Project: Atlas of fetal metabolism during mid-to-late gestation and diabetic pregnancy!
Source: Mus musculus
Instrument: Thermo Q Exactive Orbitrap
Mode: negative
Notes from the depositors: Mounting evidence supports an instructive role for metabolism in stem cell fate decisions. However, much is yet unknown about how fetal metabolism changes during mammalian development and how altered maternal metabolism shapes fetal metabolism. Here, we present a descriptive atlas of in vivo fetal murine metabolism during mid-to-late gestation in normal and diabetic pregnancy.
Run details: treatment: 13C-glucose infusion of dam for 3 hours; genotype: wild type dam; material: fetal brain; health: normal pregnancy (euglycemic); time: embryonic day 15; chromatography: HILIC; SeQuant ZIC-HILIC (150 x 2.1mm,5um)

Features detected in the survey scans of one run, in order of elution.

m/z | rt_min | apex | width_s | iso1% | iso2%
114.932 | 22.84 | 1.5e4 | 20 | - | -
192.909 | 22.84 | 1.4e4 | 17 | - | -
234.148 | 22.84 | 1.1e4 | 20 | - | -
370.849 | 22.84 | 1.0e4 | 20 | - | -
547.951 | 22.84 | 9.6e3 | 144 | - | -
436.823 | 22.84 | 9.4e3 | 30 | - | -
286.011 | 22.84 | 9.3e3 | 158 | - | -
406.899 | 22.89 | 1.2e5 | 30 | 18 | 14
297.151 | 22.89 | 9.8e4 | 23 | 17 | -
314.883 | 22.89 | 7.6e4 | 176 | - | -
339.197 | 22.89 | 7.5e4 | 20 | 20 | -
235.119 | 22.89 | 6.9e4 | 23 | 14 | -
392.860 | 22.89 | 3.5e4 | 30 | - | -
292.190 | 22.89 | 3.2e4 | 23 | - | -
414.842 | 22.89 | 2.7e4 | 30 | - | -
329.922 | 22.89 | 2.7e4 | 165 | - | -
221.152 | 22.89 | 2.0e4 | 23 | - | -
428.870 | 22.89 | 1.9e4 | 16 | - | -
235.132 | 22.89 | 1.4e4 | 16 | - | -
525.969 | 22.89 | 1.3e4 | 30 | - | -
110.998 | 22.89 | 1.3e4 | 13 | - | -
388.889 | 22.89 | 1.2e4 | 23 | - | -
156.953 | 22.89 | 1.2e4 | 30 | - | -
288.252 | 22.89 | 1.1e4 | 13 | - | -
520.805 | 22.89 | 9.7e3 | 27 | - | -
199.005 | 22.89 | 9.7e3 | 16 | - | -
207.137 | 22.89 | 9.4e3 | 13 | - | -
490.870 | 22.95 | 1.1e5 | 20 | - | -
154.945 | 22.95 | 9.3e4 | 30 | - | -
492.867 | 22.95 | 7.7e4 | 20 | - | -
232.922 | 22.95 | 7.5e4 | 30 | - | -
173.955 | 22.95 | 7.5e4 | 27 | - | -
488.873 | 22.95 | 6.1e4 | 20 | - | -
226.179 | 22.95 | 4.4e4 | 37 | - | -
174.953 | 22.95 | 4.2e4 | 30 | - | -
494.864 | 22.95 | 3.7e4 | 20 | - | -
134.971 | 22.95 | 3.2e4 | 69 | - | -
208.932 | 22.95 | 2.9e4 | 34 | - | -
318.902 | 22.95 | 2.9e4 | 20 | - | -
207.010 | 22.95 | 2.5e4 | 20 | - | -
316.905 | 22.95 | 2.2e4 | 23 | - | -
276.195 | 22.95 | 1.9e4 | 23 | - | -
485.129 | 22.95 | 1.7e4 | 16 | - | -
361.257 | 22.95 | 1.7e4 | 23 | - | -
430.868 | 22.95 | 1.7e4 | 16 | - | -
330.919 | 22.95 | 1.6e4 | 179 | - | -
166.045 | 22.95 | 1.6e4 | 85 | - | -
299.257 | 22.95 | 1.6e4 | 17 | - | -
248.164 | 22.95 | 1.6e4 | 23 | - | -
499.145 | 22.95 | 1.4e4 | 23 | - | -
253.142 | 22.95 | 1.3e4 | 23 | - | -
310.900 | 22.95 | 1.3e4 | 30 | - | -
155.945 | 22.95 | 1.1e4 | 20 | - | -
233.922 | 22.95 | 1.1e4 | 23 | - | -
235.179 | 23.00 | 1.0e5 | 23 | 15 | -
189.129 | 23.00 | 6.8e4 | 23 | - | -
247.180 | 23.00 | 2.7e4 | 23 | - | -
194.938 | 23.00 | 2.3e4 | 48 | - | -
160.075 | 23.00 | 2.3e4 | 27 | - | -
236.164 | 23.00 | 2.0e4 | 20 | - | -
278.185 | 23.00 | 1.6e4 | 16 | - | -
210.929 | 23.00 | 1.6e4 | 27 | - | -
329.286 | 23.00 | 1.4e4 | 23 | - | -
195.101 | 23.00 | 1.3e4 | 30 | - | -
308.055 | 23.00 | 1.3e4 | 212 | - | -
327.982 | 23.00 | 1.2e4 | 76 | - | -
133.012 | 23.00 | 1.1e4 | 213 | - | -
484.875 | 23.00 | 1.0e4 | 102 | - | -
182.935 | 23.06 | 8.9e4 | 69 | - | -
248.971 | 23.06 | 4.5e4 | 17 | - | -
205.158 | 23.06 | 3.7e4 | 30 | - | -
233.189 | 23.06 | 2.8e4 | 17 | - | -
123.900 | 23.06 | 2.5e4 | 34 | - | -
133.064 | 23.06 | 2.3e4 | 23 | - | -
158.909 | 23.06 | 2.3e4 | 27 | - | -
94.968 | 23.06 | 2.2e4 | 65 | - | -
105.934 | 23.06 | 2.2e4 | 34 | - | -
160.909 | 23.06 | 2.1e4 | 31 | - | -
336.324 | 23.06 | 1.6e4 | 24 | - | -
313.928 | 23.06 | 1.2e4 | 27 | - | -
114.934 | 23.11 | 4.6e4 | 135 | - | -
411.086 | 23.11 | 4.5e4 | 70 | - | -
235.951 | 23.11 | 4.4e4 | 41 | - | -
343.061 | 23.11 | 3.0e4 | 66 | - | -
163.110 | 23.11 | 3.0e4 | 17 | - | -
167.117 | 23.11 | 2.3e4 | 27 | - | -
182.995 | 23.11 | 1.9e4 | 61 | - | -
219.138 | 23.11 | 1.2e4 | 69 | - | -
398.869 | 23.11 | 1.0e4 | 210 | - | -
175.023 | 23.11 | 1.0e4 | 49 | - | -
184.950 | 23.17 | 2.2e4 | 48 | - | -
191.017 | 23.22 | 7.0e4 | 66 | 16 | 16
120.043 | 23.22 | 2.8e4 | 38 | - | -
184.985 | 23.22 | 2.7e4 | 27 | - | -
166.074 | 23.22 | 2.1e4 | 117 | - | -
140.010 | 23.22 | 1.6e4 | 111 | - | -
224.928 | 23.29 | 1.6e4 | 124 | - | -
169.085 | 23.29 | 1.3e4 | 96 | - | -
94.975 | 23.29 | 1.3e4 | 73 | - | -
426.019 | 23.34 | 9.8e3 | 42 | - | -
182.978 | 23.40 | 3.0e4 | 58 | - | -
126.903 | 23.40 | 1.2e4 | 121 | - | -
184.976 | 23.40 | 1.0e4 | 14 | - | -
358.877 | 23.46 | 2.1e4 | 160 | - | -
184.936 | 23.52 | 6.2e4 | 150 | - | -
396.022 | 23.58 | 4.1e4 | 133 | - | -
184.950 | 23.58 | 2.2e4 | 97 | - | -
166.045 | 23.58 | 2.0e4 | 102 | - | -
182.987 | 23.64 | 8.5e4 | 36 | - | -
336.896 | 23.64 | 5.1e4 | 146 | - | -
124.005 | 23.64 | 2.5e4 | 122 | - | -
166.028 | 23.64 | 2.3e4 | 148 | - | -
109.940 | 23.64 | 1.5e4 | 97 | - | -
200.910 | 23.64 | 1.4e4 | 122 | - | -
141.936 | 23.64 | 1.2e4 | 118 | - | -
186.931 | 23.70 | 2.6e4 | 128 | - | -
374.041 | 23.70 | 1.5e4 | 130 | - | -
182.954 | 23.76 | 7.2e4 | 121 | - | -
139.936 | 23.76 | 4.6e4 | 129 | - | -
183.028 | 23.76 | 2.7e4 | 90 | - | -
116.932 | 23.76 | 2.4e4 | 132 | - | -
320.059 | 23.76 | 9.9e3 | 57 | - | -
306.074 | 23.82 | 1.6e4 | 117 | - | -
380.902 | 23.88 | 2.3e4 | 147 | - | -
258.919 | 23.94 | 1.0e5 | 221 | - | -
167.051 | 23.94 | 1.9e4 | 80 | - | -
398.018 | 23.94 | 1.9e4 | 100 | - | -
99.007 | 23.94 | 9.6e3 | 29 | - | -
94.982 | 24.00 | 1.2e4 | 191 | - | -
106.039 | 24.06 | 3.9e4 | 18 | - | -
83.023 | 24.06 | 1.4e4 | 29 | - | -
440.869 | 24.06 | 1.3e4 | 112 | - | -
136.940 | 24.06 | 1.1e4 | 111 | - | -
160.023 | 24.06 | 1.0e4 | 414 | - | -
278.926 | 24.06 | 1.0e4 | 147 | - | -
167.051 | 24.12 | 1.9e4 | 29 | - | -
260.916 | 24.12 | 1.0e4 | 179 | - | -
302.926 | 24.19 | 2.1e4 | 144 | - | -
337.895 | 24.19 | 1.4e4 | 103 | - | -
335.899 | 24.19 | 1.3e4 | 171 | - | -
91.029 | 24.24 | 1.2e4 | 203 | - | -
99.005 | 24.24 | 1.0e4 | 86 | - | -
79.955 | 24.30 | 2.5e4 | 116 | - | -
379.906 | 24.30 | 1.4e4 | 155 | - | -
184.985 | 24.36 | 2.9e4 | 15 | - | -
182.945 | 24.42 | 3.0e4 | 29 | - | -
166.076 | 24.42 | 2.3e4 | 108 | - | -
248.580 | 24.42 | 1.2e4 | 172 | - | -
402.884 | 24.42 | 1.1e4 | 165 | - | -
85.002 | 24.42 | 1.1e4 | 33 | - | -
257.923 | 24.48 | 2.9e4 | 193 | - | -
211.143 | 24.48 | 1.1e4 | 61 | - | -
241.963 | 24.54 | 1.5e4 | 151 | - | -
257.237 | 24.61 | 1.2e4 | 219 | - | -
182.993 | 24.66 | 2.5e4 | 58 | - | -
227.163 | 24.66 | 1.3e4 | 172 | - | -
163.074 | 24.66 | 1.1e4 | 140 | - | -
167.051 | 24.72 | 1.8e4 | 33 | - | -
213.147 | 24.72 | 1.1e4 | 151 | - | -
324.907 | 24.72 | 1.1e4 | 147 | - | -
137.989 | 24.72 | 9.6e3 | 160 | - | -
184.950 | 24.79 | 2.2e4 | 21 | - | -
301.929 | 24.85 | 1.1e4 | 126 | - | -
200.949 | 24.85 | 1.0e4 | 228 | - | -
196.095 | 24.85 | 9.6e3 | 140 | - | -
182.896 | 24.91 | 2.9e4 | 14 | - | -
166.045 | 24.91 | 2.1e4 | 129 | - | -
242.959 | 24.96 | 2.7e4 | 179 | - | -
163.985 | 24.96 | 1.6e4 | 214 | - | -
184.967 | 25.03 | 1.6e4 | 90 | - | -
279.231 | 25.03 | 9.9e3 | 224 | - | -
182.935 | 25.15 | 8.9e4 | 83 | - | -
166.029 | 25.15 | 2.6e4 | 33 | - | -
166.038 | 25.15 | 1.2e4 | 54 | - | -
309.169 | 25.15 | 9.4e3 | 103 | - | -
182.942 | 25.27 | 1.9e4 | 47 | - | -
184.984 | 25.33 | 2.6e4 | 28 | - | -
221.080 | 25.33 | 1.0e4 | 100 | - | -
94.991 | 25.39 | 3.0e4 | 21 | - | -
182.896 | 25.45 | 2.1e4 | 21 | - | -
167.052 | 25.45 | 1.9e4 | 47 | - | -
184.950 | 25.62 | 2.2e4 | 28 | - | -
166.064 | 25.74 | 2.0e4 | 992 | - | -
183.028 | 25.86 | 3.3e4 | 42 | - | -
166.064 | 25.98 | 1.8e4 | 25 | - | -
182.980 | 26.10 | 2.5e4 | 28 | - | -
208.040 | 26.10 | 1.0e4 | 46 | - | -
319.896 | 26.10 | 9.9e3 | 102 | - | -
182.945 | 26.15 | 2.9e4 | 67 | - | -
182.978 | 26.21 | 3.1e4 | 49 | - | -
166.029 | 26.27 | 2.7e4 | 116 | - | -
237.132 | 26.27 | 1.2e4 | 53 | - | -
166.038 | 26.27 | 1.1e4 | 53 | - | -
167.052 | 26.33 | 2.2e4 | 63 | - | -
166.025 | 26.33 | 9.4e3 | 46 | - | -
166.064 | 26.39 | 2.2e4 | 24 | - | -
182.895 | 26.39 | 1.7e4 | 42 | - | -
182.955 | 26.44 | 7.0e4 | 70 | - | -
94.991 | 26.50 | 2.4e4 | 24 | - | -
182.933 | 26.56 | 8.1e4 | 32 | - | -
294.060 | 26.56 | 9.4e3 | 28 | - | -
94.969 | 26.68 | 1.1e4 | 80 | - | -
182.955 | 26.74 | 6.6e4 | 18 | - | -
184.930 | 26.74 | 2.4e4 | 38 | - | -
129.036 | 26.80 | 1.0e4 | 192 | - | -
166.064 | 26.97 | 1.8e4 | 35 | - | -
167.051 | 27.03 | 2.1e4 | 24 | - | -
185.026 | 27.09 | 1.1e4 | 46 | - | -
182.996 | 27.32 | 2.2e4 | 231 | - | -
182.945 | 27.44 | 3.7e4 | 21 | - | -
167.051 | 27.44 | 2.3e4 | 25 | - | -
166.038 | 27.44 | 1.3e4 | 52 | - | -
184.942 | 27.44 | 1.1e4 | 147 | - | -
